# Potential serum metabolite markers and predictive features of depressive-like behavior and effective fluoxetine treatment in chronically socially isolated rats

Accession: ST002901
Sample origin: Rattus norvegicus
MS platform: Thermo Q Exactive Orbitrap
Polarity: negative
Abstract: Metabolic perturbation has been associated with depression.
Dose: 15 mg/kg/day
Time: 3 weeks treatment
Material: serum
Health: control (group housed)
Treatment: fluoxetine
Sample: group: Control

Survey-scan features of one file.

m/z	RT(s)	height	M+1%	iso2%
203.0375	383	3.3e5	9	-
187.0426	383	2.3e5	6	-
278.0701	383	1.8e5	-	-
243.9680	383	1.0e5	-	-
83.0255	383	8.9e4	-	-
178.8812	383	8.8e4	-	-
346.1074	383	8.4e4	-	-
197.8085	383	7.9e4	-	-
186.0462	383	5.3e4	-	-
738.5080	383	3.9e4	-	-
348.1120	383	3.7e4	-	-
180.8796	383	3.4e4	-	-
108.0229	383	3.3e4	-	-
285.0825	383	2.4e4	-	-
229.0831	383	2.4e4	-	-
115.0220	383	2.3e4	-	-
216.0564	383	2.1e4	-	-
118.0061	383	1.9e4	-	-
231.0320	383	1.9e4	-	-
118.0172	383	1.8e4	-	-
740.5220	383	1.7e4	-	-
209.0130	383	8.2e3	-	-
482.1334	387	1.3e5	-	-
130.0521	387	1.0e5	-	-
195.8114	387	7.6e4	-	-
312.0581	387	3.4e4	-	-
237.0367	387	1.1e4	-	-
212.0416	390	1.8e5	-	-
247.0631	390	1.1e5	-	-
807.4321	390	7.0e4	-	-
313.0928	390	6.6e4	-	-
442.1923	390	3.7e4	-	-
714.5080	390	2.7e4	-	-
299.0981	390	2.6e4	-	-
113.0006	390	2.5e4	-	-
266.0668	393	2.5e5	-	-
185.0229	393	1.5e5	-	-
74.0249	393	1.0e5	-	-
236.0485	393	6.5e4	-	-
247.0280	393	5.6e4	-	-
671.4655	393	3.6e4	-	-
306.1016	393	3.5e4	-	-
259.9627	393	3.1e4	-	-
411.0023	393	3.0e4	-	-
217.9769	393	1.7e4	-	-
80.9655	393	1.2e4	-	-
213.9765	397	5.5e5	21	-
112.9870	397	5.1e5	-	-
122.9771	397	3.2e5	-	-
164.0588	397	2.8e5	-	-
337.0386	397	2.7e5	-	-
191.0205	397	2.3e5	-	-
279.6140	397	2.0e5	20	-
230.9971	397	1.9e5	-	-
73.0296	397	1.6e5	-	-
246.0077	397	1.5e5	-	-
71.0139	397	1.4e5	-	-
380.1748	397	1.4e5	-	-
66.0097	397	1.3e5	-	-
113.0258	397	1.3e5	-	-
203.0680	397	1.3e5	-	-
280.6220	397	1.2e5	-	-
228.0102	397	1.2e5	-	-
345.0397	397	9.8e4	-	-
89.0025	397	9.6e4	-	-
157.0154	397	9.5e4	-	-
264.0547	397	7.6e4	-	-
349.0958	397	6.6e4	-	-
160.8979	397	6.6e4	-	-
214.9745	397	5.4e4	-	-
278.6062	397	5.2e4	-	-
295.0125	397	5.0e4	-	-
177.0298	397	4.8e4	-	-
313.1141	397	4.6e4	-	-
216.0516	397	4.3e4	-	-
157.0125	397	4.3e4	-	-
322.0960	397	4.1e4	-	-
163.9093	397	4.1e4	-	-
135.0309	397	3.9e4	-	-
166.0154	397	3.8e4	-	-
102.9579	397	3.6e4	-	-
240.9790	397	3.6e4	-	-
94.9816	397	3.5e4	-	-
96.9610	397	3.3e4	-	-
277.0540	397	3.2e4	-	-
206.9974	397	3.0e4	-	-
180.0345	397	2.8e4	-	-
126.9063	397	2.8e4	-	-
373.0933	397	2.8e4	-	-
175.0177	397	2.8e4	-	-
276.0771	397	2.8e4	-	-
164.8919	397	2.7e4	-	-
145.0154	397	2.6e4	-	-
69.0094	397	2.6e4	-	-
260.0822	397	2.6e4	-	-
143.0361	397	2.5e4	-	-
124.9727	397	2.5e4	-	-
133.9929	397	2.3e4	-	-
137.9878	397	2.3e4	-	-
308.0809	397	2.0e4	-	-
129.9769	397	2.0e4	-	-
279.0734	397	1.9e4	-	-
79.9565	397	1.8e4	-	-
88.9891	397	1.7e4	-	-
168.0311	397	1.6e4	-	-
163.0622	400	4.6e5	7	-
269.0877	400	4.4e5	-	-
356.0987	400	3.8e5	-	-
215.0334	400	3.8e5	6	28
126.9371	400	2.9e5	-	-
222.0810	400	2.9e5	-	-
116.9299	400	2.6e5	-	-
207.9947	400	1.9e5	-	-
253.0354	400	1.9e5	15	-
310.0966	400	1.8e5	-	-
231.9319	400	1.6e5	-	-
251.0773	400	1.4e5	-	-
221.0671	400	1.3e5	-	-
261.0785	400	1.3e5	-	-
173.9984	400	1.3e5	-	-
512.2680	400	1.3e5	-	-
376.6433	400	1.2e5	72	-
277.0734	400	1.2e5	-	-
335.1156	400	1.2e5	-	-
160.0261	400	1.1e5	-	-
265.1478	400	8.6e4	-	-
300.0394	400	8.3e4	-	-
263.0231	400	7.8e4	-	-
162.8950	400	7.7e4	-	-
205.0358	400	7.6e4	-	-
425.1468	400	7.4e4	-	-
177.0413	400	7.4e4	-	-
283.1033	400	7.4e4	-	-
145.0518	400	6.6e4	-	-
325.1841	400	5.7e4	-	-
311.1687	400	5.5e4	-	-
110.9771	400	5.3e4	-	-
136.9925	400	5.0e4	-	-
168.0164	400	4.9e4	-	-
189.0412	400	4.8e4	-	-
204.0883	400	4.7e4	-	-
146.0292	400	4.7e4	-	-
204.0518	400	4.4e4	-	-
324.9654	400	4.3e4	-	-
391.0881	400	4.2e4	-	-
279.1083	400	4.1e4	-	-
219.0514	400	3.9e4	-	-
159.0309	400	3.7e4	-	-
173.0078	400	3.7e4	-	-
309.1740	400	3.6e4	-	-
297.1527	400	3.6e4	-	-
107.0248	400	3.3e4	-	-
159.0672	400	3.2e4	-	-
441.1418	400	3.1e4	-	-
291.1084	400	3.1e4	-	-
88.0046	400	3.0e4	-	-
144.9605	400	2.9e4	-	-
339.1996	400	2.9e4	-	-
170.8342	400	2.6e4	-	-
117.9301	400	2.4e4	-	-
189.9324	400	2.3e4	-	-
62.9853	400	2.2e4	-	-
195.0340	400	2.1e4	-	-
320.0805	400	2.1e4	-	-
190.0553	400	2.0e4	-	-
232.9319	400	2.0e4	-	-
353.2001	400	2.0e4	-	-
116.0730	400	1.9e4	-	-
115.0162	400	1.6e4	-	-
194.0828	400	1.5e4	-	-
833.5191	400	1.4e4	-	-
301.0563	403	2.4e5	15	-
229.0486	403	1.8e5	-	-
168.0345	403	1.7e5	-	-
173.0940	403	1.3e5	-	-
160.8430	403	1.2e5	-	-
162.8401	403	9.2e4	-	-
792.5545	403	8.1e4	47	-
218.0673	403	7.6e4	-	-
140.0114	403	6.4e4	-	-
231.0457	403	6.0e4	-	-
197.0132	403	5.9e4	-	-
336.1119	403	5.0e4	-	-
361.1502	403	4.7e4	-	-
247.0828	403	4.5e4	-	-
146.9671	403	4.4e4	-	-
378.1590	403	4.1e4	41	-
164.8370	403	3.9e4	-	-
191.0569	403	3.9e4	-	-
119.9483	403	3.8e4	-	-
63.9925	403	3.5e4	-	-
280.0864	403	2.8e4	-	-
189.8588	403	2.7e4	-	-
305.0687	403	2.5e4	-	-
164.0477	403	1.4e4	-	-
172.0624	403	1.2e4	-	-
808.5504	407	1.2e5	52	-
279.0947	407	7.0e4	-	-
270.0077	407	6.3e4	-	-
239.0775	407	6.3e4	-	-
